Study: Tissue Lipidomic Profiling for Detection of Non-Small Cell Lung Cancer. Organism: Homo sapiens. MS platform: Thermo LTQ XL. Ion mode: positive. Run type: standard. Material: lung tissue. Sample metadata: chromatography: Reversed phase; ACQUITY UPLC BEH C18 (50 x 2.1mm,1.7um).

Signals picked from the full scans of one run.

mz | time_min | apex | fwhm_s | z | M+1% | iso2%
153.091 | 9.74 | 8.9e4 | 13 | - | - | -
314.269 | 9.74 | 7.6e4 | 9 | - | - | -
294.243 | 9.76 | 1.1e5 | 12 | - | - | -
110.072 | 9.76 | 1.1e5 | 62 | - | - | -
473.265 | 9.76 | 1.1e5 | 9 | - | - | -
571.143 | 9.76 | 1.0e5 | 12 | - | - | -
153.066 | 9.76 | 9.4e4 | 13 | - | - | -
254.248 | 9.76 | 8.9e4 | 5 | - | - | -
850.270 | 9.78 | 1.5e5 | 27 | - | - | -
207.073 | 9.78 | 1.1e5 | 65 | - | - | -
771.617 | 9.78 | 9.3e4 | 12 | - | - | -
780.634 | 9.78 | 8.4e4 | 8 | - | - | -
168.102 | 9.80 | 1.1e5 | 15 | - | - | -
548.848 | 9.80 | 1.0e5 | 14 | - | - | -
181.065 | 9.80 | 9.9e4 | 11 | - | - | -
357.008 | 9.80 | 9.9e4 | 14 | - | - | -
164.082 | 9.80 | 7.9e4 | 6 | - | - | -
380.337 | 9.82 | 1.4e5 | 102 | - | - | -
797.633 | 9.82 | 1.3e5 | 51 | - | - | -
297.262 | 9.82 | 1.1e5 | 27 | - | - | -
723.532 | 9.82 | 8.5e4 | 13 | - | - | -
480.354 | 9.82 | 8.1e4 | 18 | - | - | -
204.054 | 9.84 | 8.7e4 | 12 | - | - | -
181.122 | 9.86 | 9.4e4 | 12 | - | - | -
293.990 | 9.88 | 1.4e5 | 127 | - | - | -
313.199 | 9.88 | 1.2e5 | 7 | - | - | -
138.066 | 9.88 | 1.1e5 | 16 | - | - | -
127.039 | 9.90 | 1.3e5 | 146 | - | - | -
363.330 | 9.90 | 1.0e5 | 20 | - | - | -
313.214 | 9.90 | 1.0e5 | 72 | - | - | -
443.036 | 9.90 | 9.4e4 | 25 | - | - | -
433.242 | 9.90 | 9.3e4 | 8 | - | - | -
121.126 | 9.92 | 2.6e5 | 4 | - | - | -
801.638 | 9.92 | 1.8e5 | 112 | - | - | -
309.019 | 9.92 | 1.2e5 | 7 | - | - | -
141.102 | 9.92 | 1.1e5 | 36 | - | - | -
150.076 | 9.92 | 1.0e5 | 36 | - | - | -
298.021 | 9.92 | 7.2e4 | 13 | - | - | -
734.649 | 9.94 | 1.1e5 | 18 | - | - | -
411.106 | 9.94 | 1.1e5 | 21 | - | - | -
731.627 | 9.94 | 1.0e5 | 29 | - | - | -
222.020 | 9.94 | 9.1e4 | 12 | - | - | -
379.301 | 9.94 | 7.6e4 | 11 | - | - | -
628.374 | 9.96 | 2.5e5 | 116 | - | - | -
116.071 | 9.96 | 1.4e5 | 122 | - | - | -
154.098 | 9.96 | 1.3e5 | 32 | - | - | -
227.212 | 9.96 | 1.2e5 | 49 | - | - | -
458.280 | 9.96 | 1.1e5 | 29 | - | - | -
111.092 | 9.96 | 1.1e5 | 26 | - | - | -
612.183 | 9.96 | 1.1e5 | 15 | - | - | -
155.070 | 9.96 | 8.7e4 | 25 | - | - | -
592.874 | 9.98 | 1.9e5 | 16 | - | - | -
186.185 | 9.98 | 1.2e5 | 35 | - | - | -
332.220 | 9.98 | 1.2e5 | 21 | - | - | -
350.326 | 9.98 | 1.2e5 | 242 | - | - | -
152.082 | 9.98 | 1.1e5 | 38 | - | - | -
266.013 | 9.98 | 1.0e5 | 42 | - | - | -
292.128 | 9.98 | 9.8e4 | 22 | - | - | -
220.106 | 10.00 | 1.1e5 | 16 | - | - | -
146.081 | 10.00 | 1.0e5 | 18 | - | - | -
651.567 | 10.00 | 9.7e4 | 14 | - | - | -
172.170 | 10.02 | 1.1e5 | 28 | - | - | -
200.164 | 10.02 | 9.7e4 | 18 | - | - | -
361.366 | 10.02 | 9.0e4 | 8 | - | - | -
304.024 | 10.02 | 7.6e4 | 16 | - | - | -
223.118 | 10.04 | 1.5e5 | 259 | - | - | -
548.848 | 10.04 | 1.4e5 | 22 | - | - | -
352.246 | 10.04 | 1.2e5 | 28 | - | - | -
570.458 | 10.04 | 1.0e5 | 33 | - | - | -
180.102 | 10.04 | 1.0e5 | 13 | - | - | -
436.341 | 10.04 | 9.4e4 | 11 | - | - | -
383.331 | 10.04 | 7.7e4 | 8 | - | - | -
182.190 | 10.04 | 7.3e4 | 12 | - | - | -
251.200 | 10.06 | 1.3e5 | 95 | - | - | -
167.107 | 10.06 | 1.3e5 | 36 | - | - | -
173.081 | 10.06 | 1.2e5 | 14 | - | - | -
357.008 | 10.06 | 1.1e5 | 12 | - | - | -
365.125 | 10.06 | 1.0e5 | 40 | - | - | -
169.097 | 10.06 | 9.2e4 | 9 | - | - | -
143.118 | 10.06 | 8.9e4 | 9 | - | - | -
371.315 | 10.08 | 1.1e5 | 27 | - | - | -
270.243 | 10.08 | 1.0e5 | 36 | - | - | -
153.091 | 10.08 | 1.0e5 | 24 | - | - | -
251.143 | 10.08 | 8.8e4 | 13 | - | - | -
128.071 | 10.08 | 8.4e4 | 18 | - | - | -
313.199 | 10.10 | 9.2e4 | 18 | - | - | -
726.460 | 10.10 | 8.9e4 | 8 | - | - | -
137.096 | 10.10 | 8.6e4 | 16 | - | - | -
306.300 | 10.11 | 1.3e5 | 179 | - | - | -
150.091 | 10.11 | 1.1e5 | 35 | - | - | -
162.149 | 10.11 | 8.7e4 | 9 | - | - | -
314.269 | 10.11 | 8.7e4 | 9 | - | - | -
156.138 | 10.11 | 8.2e4 | 13 | - | - | -
312.166 | 10.13 | 9.9e4 | 13 | - | - | -
396.259 | 10.13 | 9.7e4 | 29 | - | - | -
622.613 | 10.15 | 3.7e5 | 19 | 1 | 55 | -
629.378 | 10.15 | 1.1e5 | 28 | - | - | -
406.301 | 10.15 | 1.1e5 | 56 | - | - | -
135.055 | 10.15 | 1.0e5 | 9 | - | - | -
496.421 | 10.15 | 1.0e5 | 18 | - | - | -
